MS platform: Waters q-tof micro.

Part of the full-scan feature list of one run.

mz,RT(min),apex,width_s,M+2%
1121.020,9.20,6.1e3,3,48
1022.933,9.20,2.5e3,1,-
1173.050,9.20,1.4e3,4,48
1042.975,9.20,6.9e3,4,36
1095.004,9.20,5.9e3,3,-
1068.988,9.20,5.1e3,4,41
1073.945,9.20,2.0e3,4,-
1089.919,9.20,2.0e3,3,29
894.880,9.20,1.5e3,1,-
1047.927,9.21,2.5e3,4,40
1141.946,9.21,2.3e3,4,-
1116.938,9.21,1.6e3,3,22
181.035,9.21,1.5e3,24,-
1151.987,9.21,1.5e3,4,-
1037.888,9.22,4.5e3,4,26
1096.007,9.22,4.4e3,3,-
1099.959,9.22,2.1e3,4,-
1167.959,9.22,1.5e3,4,-
1058.986,9.22,1.4e3,5,-
1045.988,9.22,1.4e3,4,-
1021.914,9.22,4.8e3,4,-
1038.895,9.23,3.2e3,3,-
1017.960,9.23,9.2e3,4,15
889.778,9.23,3.4e3,3,-
858.804,9.23,2.0e3,2,-
1057.987,9.23,1.7e3,6,-
1147.053,9.23,1.5e3,1,-
905.750,9.24,5.2e3,3,25
780.752,9.24,1.3e3,2,-
1069.984,9.25,1.7e3,1,-
997.920,9.25,1.6e3,3,-
995.896,9.25,7.1e3,3,23
915.794,9.25,3.4e3,3,26
931.765,9.26,3.8e3,3,-
1032.973,9.26,1.7e3,3,-
1011.871,9.26,6.7e3,3,27
1031.965,9.27,2.1e3,4,-
969.878,9.27,5.0e3,2,-
985.856,9.27,4.1e3,3,25
971.887,9.27,1.4e3,2,-
